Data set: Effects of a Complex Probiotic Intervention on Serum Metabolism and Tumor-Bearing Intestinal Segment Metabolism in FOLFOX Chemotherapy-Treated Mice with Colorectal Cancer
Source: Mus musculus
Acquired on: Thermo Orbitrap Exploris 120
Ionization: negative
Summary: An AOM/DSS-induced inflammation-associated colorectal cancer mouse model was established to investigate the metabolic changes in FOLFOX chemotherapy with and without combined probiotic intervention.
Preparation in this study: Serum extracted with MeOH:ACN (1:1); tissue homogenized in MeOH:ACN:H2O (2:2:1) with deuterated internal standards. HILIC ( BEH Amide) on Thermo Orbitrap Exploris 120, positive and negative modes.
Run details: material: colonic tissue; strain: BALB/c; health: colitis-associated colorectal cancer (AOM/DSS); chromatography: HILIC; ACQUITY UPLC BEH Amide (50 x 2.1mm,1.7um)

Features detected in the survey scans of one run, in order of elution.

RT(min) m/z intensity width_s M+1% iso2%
0.39 448.245 3.9e5 10 - -
0.39 496.245 3.2e5 7 - -
0.39 789.505 2.9e5 5 - -
0.39 135.044 2.4e5 15 - -
0.39 524.276 1.8e5 7 - -
0.40 248.055 1.2e6 2 - -
0.40 797.529 1.2e6 3 - -
0.40 401.229 1.1e6 2 - -
0.40 774.534 1.1e6 3 - -
0.40 420.177 1.0e6 3 - -
0.40 203.045 8.8e5 5 - -
0.40 253.045 8.0e5 3 - -
0.40 312.002 7.3e5 4 - -
0.40 176.035 3.9e5 7 - -
0.40 241.143 3.7e5 3 - -
0.40 134.894 3.6e5 4 - -
0.40 325.273 3.6e5 3 - -
0.40 309.205 2.6e5 5 - -
0.40 146.024 2.5e5 10 - -
0.41 482.201 1.2e6 3 - -
0.41 169.123 6.0e5 3 - -
0.41 492.234 3.8e5 5 - -
0.41 380.204 3.4e5 4 - -
0.42 477.247 6.8e5 3 - -
0.42 455.263 6.1e5 5 - -
0.42 316.116 5.1e5 7 - -
0.42 207.952 4.8e5 4 - -
0.42 468.222 4.7e5 3 - -
0.42 204.029 4.0e5 4 - -
0.42 211.133 3.5e5 9 - -
0.42 227.164 2.4e5 3 - -
0.43 241.072 9.5e5 3 - -
0.43 241.180 8.4e5 6 - -
0.43 187.133 5.8e5 3 - -
0.43 208.985 5.0e5 4 - -
0.43 97.040 4.6e5 11 - -
0.43 154.947 4.0e5 10 - -
0.43 449.265 3.9e5 3 - -
0.43 167.107 3.8e5 3 - -
0.43 85.029 3.7e5 9 - -
0.43 409.108 3.5e5 3 - -
0.43 164.035 3.0e5 3 - -
0.43 101.980 2.9e5 3 - -
0.43 422.217 2.8e5 3 - -
0.43 376.221 1.5e5 5 - -
0.44 233.029 9.5e5 7 - -
0.44 423.250 6.9e5 3 - -
0.44 311.221 6.0e5 8 - -
0.44 221.081 5.5e5 4 - -
0.44 595.238 5.1e5 3 - -
0.44 201.025 5.0e5 12 - -
0.44 175.050 4.9e5 6 - -
0.44 219.174 2.3e5 43 - -
0.45 895.576 8.2e5 3 54 -
0.45 437.304 6.1e5 3 - -
0.45 153.019 6.0e5 3 - -
0.45 243.195 5.7e5 6 - -
0.45 855.584 5.7e5 4 - -
0.45 217.002 5.4e5 12 - -
0.45 155.107 5.3e5 5 - -
0.45 401.104 4.2e5 3 - -
0.45 876.610 3.6e5 3 - -
0.45 853.569 2.7e5 4 - -
0.45 122.969 2.5e5 21 - -
0.45 215.128 1.8e5 4 - -
0.45 384.255 1.1e5 3 - -
0.47 852.610 1.2e6 4 54 -
0.47 265.180 1.1e6 5 21 -
0.47 115.003 1.1e6 6 - -
0.47 870.577 1.0e6 3 - -
0.47 173.118 9.5e5 4 - -
0.47 774.539 8.6e5 5 - -
0.47 894.624 7.4e5 3 - -
0.47 890.589 6.0e5 3 57 -
0.47 827.553 3.7e5 3 - -
0.47 888.573 2.7e5 3 - -
0.48 215.164 8.1e5 3 - -
0.48 313.237 8.1e5 6 18 -
0.48 869.562 7.6e5 4 - -
0.48 101.060 5.3e5 3 - -
0.48 854.583 3.8e5 4 - -
0.48 141.091 2.8e5 6 - -
0.48 229.143 2.6e5 7 - -
0.48 899.610 2.3e5 3 - -
0.48 829.567 2.0e5 3 - -
0.48 396.201 1.9e5 3 - -
0.48 778.570 1.5e5 3 - -
0.48 313.077 1.5e5 6 - -
0.48 641.088 1.4e5 37 - -
0.48 130.014 1.3e5 5 - -
0.49 867.548 7.2e5 3 57 -
0.49 842.548 7.0e5 3 - -
0.49 365.130 5.7e5 3 - -
0.49 455.315 4.9e5 5 35 -
0.49 199.133 3.5e5 9 - -
0.49 375.289 2.4e5 3 - -
0.49 525.232 2.2e5 3 - -
0.49 777.559 1.6e5 3 - -
0.49 253.143 1.5e5 6 - -
0.49 72.009 1.5e5 7 - -
0.50 83.025 1.2e6 10 - -
0.50 475.199 7.4e5 3 - -
0.50 106.041 6.4e5 16 - -
0.50 387.193 5.2e5 4 - -
0.50 922.576 2.2e5 3 - -
0.50 816.529 1.8e5 6 - -
0.50 120.020 1.5e5 5 - -
0.50 167.061 1.0e5 3 - -
0.50 179.988 1.0e5 4 - -
0.51 994.562 7.0e5 4 45 -
0.51 541.226 6.3e5 3 - -
0.51 599.281 5.8e5 3 - -
0.51 159.102 3.9e5 4 - -
0.51 962.536 2.9e5 3 - -
0.51 1033.558 2.7e5 3 - -
0.51 412.195 2.6e5 3 - -
0.51 122.981 2.6e5 12 - -
0.51 381.263 2.2e5 6 - -
0.52 177.040 1.2e6 5 - -
0.52 135.029 1.0e6 3 - -
0.52 974.592 8.7e5 4 56 -
0.52 199.021 7.3e5 3 - -
0.52 288.928 7.3e5 3 - -
0.52 996.577 6.6e5 5 50 -
0.52 251.998 5.4e5 4 - -
0.52 936.520 5.3e5 4 54 -
0.52 400.995 5.3e5 3 - -
0.52 912.521 5.1e5 4 62 -
0.52 1160.573 5.0e5 3 - -
0.52 938.535 4.9e5 5 60 -
0.52 664.271 3.7e5 3 - -
0.52 214.995 2.7e5 3 - -
0.52 400.027 2.6e5 3 - -
0.52 440.227 2.5e5 6 - -
0.52 982.600 2.0e5 7 - -
0.52 151.006 1.7e5 3 - -
0.52 201.996 1.7e5 3 - -
0.52 271.006 1.6e5 3 - -
0.52 952.517 1.3e5 3 - -
0.53 227.128 2.9e5 4 - -
0.53 127.076 2.1e5 4 - -
0.53 802.594 2.0e5 4 - -
0.53 805.613 1.4e5 3 - -
0.54 948.577 9.4e5 4 49 23
0.54 946.562 8.2e5 4 53 -
0.54 187.133 7.7e5 4 - -
0.54 296.007 7.7e5 3 - -
0.54 132.074 6.8e5 13 - -
0.54 207.050 6.6e5 5 - -
0.54 315.253 3.8e5 5 - -
0.54 95.025 2.6e5 40 - -
0.54 227.164 2.1e5 3 - -
0.54 255.087 1.8e5 3 - -
0.54 114.056 1.6e5 39 - -
0.55 819.548 4.4e5 4 - -
0.55 497.165 3.1e5 3 - -
0.55 391.211 1.8e5 4 - -
0.55 164.035 1.6e5 3 - -
0.57 916.575 6.3e5 3 51 -
0.57 193.022 6.3e5 2 - -
0.57 241.071 4.9e5 4 - -
0.57 249.076 3.2e5 3 - -
0.57 123.975 2.7e5 34 - -
0.57 1022.593 2.1e5 5 - -
0.57 156.066 2.0e5 10 - -
0.57 926.605 1.5e5 3 - -
0.57 285.206 1.4e5 4 - -
0.58 918.592 1.0e6 3 62 -
0.58 848.578 7.6e5 5 48 -
0.58 194.048 5.3e5 3 - -
0.58 82.945 3.3e5 3 - -
0.58 187.097 2.8e5 5 - -
0.58 879.592 1.9e5 3 - -
0.58 169.086 1.6e5 6 - -
0.59 147.011 1.2e6 5 - -
0.59 101.024 1.2e6 5 - -
0.59 850.594 9.7e5 3 51 -
0.59 80.279 9.7e5 2 - -
0.59 890.590 9.0e5 3 48 -
0.59 145.086 7.8e5 5 - -
0.59 209.031 7.8e5 3 - -
0.59 85.837 7.3e5 3 - -
0.59 896.636 6.4e5 5 55 -
0.59 798.540 5.3e5 3 - -
0.59 96.512 5.3e5 4 - -
0.59 477.260 5.2e5 8 36 -
0.59 855.584 3.9e5 4 - -
0.59 888.573 3.6e5 3 - -
0.59 954.569 3.2e5 3 - -
0.59 96.624 2.8e5 3 - -
0.59 166.025 2.1e5 4 - -
0.59 499.244 2.0e5 7 - -
0.59 490.291 1.7e5 3 - -
0.59 874.592 1.6e5 4 - -
0.59 123.901 1.1e5 7 - -
0.60 83.058 9.1e5 3 - -
0.60 744.494 9.1e5 3 47 -
0.60 760.526 8.3e5 3 50 -
0.60 937.553 8.0e5 3 - -
0.60 83.281 7.8e5 3 - -
0.60 301.103 7.4e5 3 - -
0.60 83.394 6.2e5 3 - -
0.60 911.535 5.3e5 3 - -
0.60 304.077 4.2e5 3 - -
0.60 935.536 4.0e5 3 - -
0.60 523.244 3.8e5 9 - -
0.60 282.062 3.4e5 5 - -
0.60 242.056 3.4e5 7 - -
0.60 86.061 3.1e5 3 - -
0.60 811.517 2.3e5 5 - -
0.60 201.112 1.9e5 9 - -
0.60 199.133 1.8e5 5 - -
0.60 451.244 1.7e5 11 - -
0.61 786.504 1.1e6 4 43 -
0.61 838.557 1.1e6 4 53 -
0.61 321.090 1.1e6 3 18 -
0.61 80.391 1.0e6 3 - -
0.61 93.398 8.6e5 4 - -
0.61 708.495 8.0e5 3 45 -
0.61 1074.733 8.0e5 3 63 -
0.61 734.509 6.8e5 3 37 -
0.61 845.561 6.5e5 6 - -
0.61 913.553 6.3e5 3 - -
0.61 939.567 5.6e5 3 - -
0.61 1100.748 5.5e5 3 62 -
0.61 732.494 5.1e5 3 48 -
0.61 1098.733 4.5e5 3 - -
0.61 93.509 4.1e5 3 - -
0.61 718.478 4.0e5 3 - -
0.61 940.559 3.4e5 5 - -
0.61 142.060 3.3e5 3 - -
0.61 260.033 2.9e5 7 - -
0.61 393.226 2.9e5 5 - -
0.61 495.308 2.8e5 3 - -
0.61 826.555 2.5e5 2 - -
0.61 87.838 2.4e5 3 - -
0.61 813.541 2.2e5 6 - -
0.61 830.624 2.1e5 3 - -
0.61 896.523 2.0e5 3 - -
0.61 472.245 1.5e5 7 - -
0.61 175.035 1.4e5 5 - -
0.62 155.020 1.2e6 6 - -
0.62 794.573 9.4e5 6 50 -
0.62 802.596 9.3e5 4 42 -
0.62 694.479 8.2e5 5 42 -
0.62 233.117 7.7e5 4 - -
0.62 493.291 7.6e5 5 - -
0.62 85.171 6.2e5 4 - -
0.62 535.302 6.0e5 5 24 -
0.62 760.488 5.9e5 5 40 -
0.62 696.493 5.6e5 5 34 -
0.62 84.723 5.1e5 4 - -
0.62 285.061 4.8e5 7 - -
0.62 145.050 3.9e5 4 - -
0.62 84.947 3.7e5 3 - -
0.62 1118.758 3.4e5 3 - -
0.62 103.035 3.3e5 27 - -
0.62 785.505 3.0e5 3 - -
0.62 832.601 2.9e5 5 59 -
0.62 828.566 2.8e5 7 - -
0.62 537.318 2.8e5 4 - -
0.62 93.621 2.8e5 3 - -
0.62 180.015 2.7e5 5 - -
0.62 85.283 2.7e5 4 - -
0.62 84.835 2.4e5 3 - -
0.62 817.535 2.3e5 9 - -
0.62 955.565 2.3e5 7 - -
0.62 929.551 2.3e5 6 - -
0.62 189.128 2.3e5 5 - -
0.62 93.845 2.2e5 3 - -
0.62 957.579 2.2e5 9 - -
0.62 530.323 2.1e5 17 - -
0.62 127.112 2.0e5 3 - -
0.62 953.548 1.9e5 7 - -
0.62 941.576 1.8e5 5 - -
0.62 80.503 1.7e5 3 - -
0.62 276.028 1.5e5 13 - -
0.62 541.254 1.3e5 7 - -
0.62 524.276 1.1e5 5 - -
0.63 90.731 6.5e5 5 - -
0.63 109.040 6.2e5 35 - -
0.63 90.955 5.8e5 6 - -
0.63 512.267 3.9e5 4 - -
0.63 830.581 3.4e5 5 70 -
0.63 82.057 3.3e5 5 - -
0.63 90.842 3.0e5 5 - -
0.63 91.066 2.6e5 5 - -
0.63 240.036 1.7e5 5 - -
0.63 807.587 1.6e5 12 - -
0.63 355.247 1.4e5 7 - -
0.63 183.102 1.3e5 5 - -
0.64 802.555 4.1e5 6 - -
0.64 339.056 4.1e5 3 - -
0.64 467.277 3.4e5 3 - -
0.64 454.224 2.4e5 3 - -
0.64 686.510 1.7e5 3 - -
0.64 74.024 1.5e5 27 - -
0.64 82.168 1.5e5 3 - -
0.64 465.260 1.2e5 3 - -
0.65 672.495 8.3e5 5 42 21
0.65 416.228 7.5e5 6 33 -
0.65 387.192 7.0e5 5 25 -
0.65 334.209 7.0e5 5 - -
0.65 123.979 6.7e5 38 - -
0.65 776.579 5.8e5 6 45 -
0.65 307.094 5.8e5 3 - -
0.65 177.990 4.2e5 42 - -
0.65 179.034 3.0e5 6 - -
0.65 124.979 2.9e5 31 - -
0.65 455.227 2.8e5 3 - -
0.65 703.440 2.7e5 3 - -
0.65 495.272 2.5e5 23 - -
0.65 293.095 2.2e5 3 - -
0.65 300.038 2.0e5 8 - -
0.65 162.055 1.7e5 7 - -
0.65 189.112 1.7e5 5 - -
0.65 87.951 1.4e5 7 - -
0.65 710.474 1.3e5 3 - -
0.65 297.242 1.3e5 5 - -
0.66 151.039 9.3e5 4 - -
0.66 383.242 8.3e5 4 22 -
0.66 804.571 7.3e5 7 53 26
0.66 822.566 6.2e5 11 27 -
0.66 475.198 5.2e5 3 - -
0.66 87.840 3.2e5 6 - -
0.66 446.238 2.9e5 3 - -
0.66 392.227 2.7e5 5 - -
0.66 494.290 2.5e5 11 - -
0.66 505.255 1.9e5 7 - -
0.66 201.149 1.9e5 7 - -
0.66 209.012 1.7e5 11 - -
0.66 324.216 1.7e5 3 - -
0.66 471.310 1.5e5 4 - -
0.66 327.217 1.5e5 8 - -
0.66 103.003 1.4e5 7 - -
0.66 947.565 1.3e5 5 - -
0.66 916.561 1.3e5 4 - -
0.66 88.064 1.2e5 4 - -
0.68 101.060 1.2e6 4 - -
0.68 788.544 1.0e6 4 40 -
0.68 778.556 7.3e5 6 49 -
0.68 131.071 6.4e5 7 - -
0.68 712.489 5.4e5 6 - -
0.68 125.060 4.1e5 3 - -
0.68 157.086 4.0e5 6 - -
0.68 796.549 2.6e5 9 - -
0.68 525.232 2.1e5 10 - -
0.68 803.555 2.0e5 7 - -
0.68 777.543 1.7e5 5 - -
0.68 257.238 1.4e5 23 - -
0.68 255.159 1.1e5 6 - -
0.69 119.036 4.9e5 3 - -
0.69 920.547 2.2e5 8 - -
0.69 898.575 1.4e5 5 - -
0.70 819.549 1.2e6 11 58 -
0.70 287.087 9.4e5 3 13 -
0.70 290.062 9.4e5 3 - -
0.70 263.042 2.0e5 3 - -
0.70 397.257 1.8e5 9 - -
0.70 179.055 1.3e5 26 - -
0.70 125.950 1.0e5 19 - -
0.71 793.534 1.0e6 9 47 -
0.71 498.288 8.8e5 11 30 -
0.71 542.258 6.3e5 6 28 -
0.71 795.545 5.9e5 9 - -
0.71 688.489 4.3e5 7 49 -
0.71 152.986 2.7e5 3 - -
0.71 244.082 2.2e5 12 - -
0.71 922.574 1.7e5 8 69 -
0.71 686.475 1.6e5 6 - -
0.71 187.097 1.4e5 3 - -
0.71 121.991 1.2e5 27 - -
0.72 151.061 1.1e6 4 - -
0.72 225.112 1.0e6 4 14 -
0.72 449.289 6.4e5 4 36 -
0.72 381.125 6.3e5 4 - -
0.72 239.128 5.4e5 7 - -
0.72 318.129 2.4e5 4 - -
0.72 122.969 2.2e5 13 - -
0.72 133.050 2.2e5 6 - -
0.72 485.256 1.9e5 3 - -
0.72 257.175 1.7e5 5 - -
0.72 905.550 1.6e5 10 - -
0.72 319.226 1.5e5 11 - -
0.72 922.567 1.5e5 5 - -
0.72 921.581 1.5e5 5 - -
0.72 931.568 1.3e5 9 - -
0.72 258.022 1.1e5 23 - -
0.73 818.551 4.8e5 4 - -
0.73 949.613 1.9e5 9 59 -
0.73 163.112 1.5e5 3 - -
0.73 932.588 1.4e5 10 - -
0.73 297.064 1.3e5 3 - -
0.73 80.916 1.2e5 24 - -
0.73 338.054 9.8e4 9 - -
0.73 118.992 9.3e4 22 - -
0.74 428.085 8.0e5 7 19 -
0.74 846.577 6.8e5 6 73 -
0.74 392.118 6.0e5 5 - -
0.74 304.102 4.3e5 7 - -
